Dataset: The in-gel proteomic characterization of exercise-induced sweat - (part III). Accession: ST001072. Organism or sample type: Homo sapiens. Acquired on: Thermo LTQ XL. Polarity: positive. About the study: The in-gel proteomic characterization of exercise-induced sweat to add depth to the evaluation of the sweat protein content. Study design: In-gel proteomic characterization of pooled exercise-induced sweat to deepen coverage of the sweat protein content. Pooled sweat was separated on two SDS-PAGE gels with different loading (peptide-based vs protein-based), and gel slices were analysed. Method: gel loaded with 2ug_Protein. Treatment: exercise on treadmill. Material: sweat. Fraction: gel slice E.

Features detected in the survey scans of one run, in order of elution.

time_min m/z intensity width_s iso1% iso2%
25.00 519.919 1.3e5 17 - -
25.00 459.259 1.3e5 23 - -
25.00 391.197 1.3e5 17 - -
25.00 386.203 1.2e5 17 - -
25.00 1571.733 1.2e5 17 - -
25.00 1022.526 1.1e5 23 - -
25.00 597.314 1.1e5 23 - -
25.00 1759.661 1.1e5 35 62 -
25.00 1576.748 9.8e4 23 - -
25.00 484.275 9.6e4 23 - -
25.00 509.248 9.6e4 17 - -
25.00 416.228 8.8e4 17 - -
25.00 950.473 8.5e4 23 - -
25.00 951.449 7.5e4 17 - -
25.00 531.254 7.0e4 17 - -
25.06 516.207 2.9e5 23 - -
25.06 615.324 2.6e5 23 - -
25.06 543.255 2.3e5 17 - -
25.06 368.192 2.1e5 30 - -
25.06 674.360 2.1e5 17 - -
25.06 544.286 1.9e5 23 - -
25.06 524.248 1.9e5 17 53 -
25.06 727.339 1.8e5 17 38 -
25.06 804.844 1.8e5 30 89 -
25.06 369.176 1.6e5 23 - -
25.06 425.228 1.6e5 23 32 -
25.06 445.739 1.6e5 17 52 -
25.06 363.681 1.4e5 30 - -
25.06 672.297 1.4e5 23 - -
25.06 815.856 1.3e5 23 83 -
25.06 440.213 1.3e5 23 - -
25.06 351.166 1.3e5 23 - -
25.06 726.357 1.2e5 17 - -
25.06 497.248 1.1e5 30 - -
25.06 608.280 1.1e5 19 - -
25.06 370.139 1.0e5 23 - -
25.06 807.851 1.0e5 30 97 -
25.06 506.591 1.0e5 30 - -
25.06 487.265 9.8e4 23 - -
25.06 616.312 9.5e4 37 - -
25.06 1586.699 9.4e4 17 - -
25.06 638.818 9.3e4 23 - -
25.06 740.372 9.1e4 17 - -
25.06 457.239 8.8e4 17 - -
25.06 852.385 8.3e4 19 - -
25.06 800.370 6.1e4 30 - -
25.06 976.921 5.4e4 19 - -
25.06 523.286 5.3e4 23 - -
25.12 883.419 1.9e5 16 - -
25.12 660.970 1.7e5 30 - -
25.21 1176.111 1.9e5 18 - -
25.21 1424.560 1.6e5 18 - -
25.21 1176.444 1.3e5 41 - -
25.21 688.850 1.2e5 30 68 -
25.21 1764.162 9.5e4 18 - -
25.21 1181.435 8.0e4 30 - -
25.21 668.408 3.6e4 33 - -
25.32 646.816 1.3e5 21 - -
25.32 416.297 4.0e4 57 - -
25.32 1104.551 3.8e4 42 - -
25.43 869.916 1.8e5 22 - -
25.43 869.389 5.2e4 64 - -
25.43 976.454 3.8e4 28 - -
25.55 514.297 2.7e5 36 23 -
25.55 1301.656 2.0e5 22 62 -
25.55 772.400 9.0e4 37 - -
25.55 397.171 3.3e4 63 - -
25.55 506.735 3.3e4 44 - -
25.55 518.347 2.3e4 43 - -
25.68 774.877 2.8e5 22 - -
25.68 785.413 2.3e5 30 30 -
25.68 1141.583 1.7e5 30 47 -
25.68 657.355 1.4e5 30 - -
25.68 1165.111 1.4e5 30 - -
25.68 683.313 7.5e4 80 34 -
25.68 1165.442 7.0e4 22 - -
25.80 650.305 2.1e5 29 - -
25.80 512.929 8.2e4 22 - -
25.80 993.944 5.7e4 69 - -
25.80 506.257 4.3e4 57 - -
25.80 532.306 2.7e4 36 - -
25.92 898.908 1.8e5 29 84 -
25.92 578.263 1.4e5 37 - -
25.92 587.293 1.4e5 22 - -
25.92 692.608 1.4e5 44 - -
25.92 692.356 1.2e5 43 - -
25.92 1435.751 9.8e4 22 - -
25.92 587.627 6.7e4 29 - -
25.92 629.323 4.8e4 51 - -
25.92 554.087 3.5e4 44 - -
26.04 595.036 4.0e4 43 - -
26.16 531.935 1.7e5 21 - -
26.16 797.396 1.6e5 21 77 -
26.16 680.349 1.1e5 21 - -
26.36 724.033 1.4e5 43 108 -
26.42 442.240 2.9e5 17 - -
26.42 513.277 2.8e5 22 - -
26.42 1079.582 2.8e5 17 44 -
26.42 588.803 2.7e5 17 - -
26.42 568.787 2.7e5 27 - -
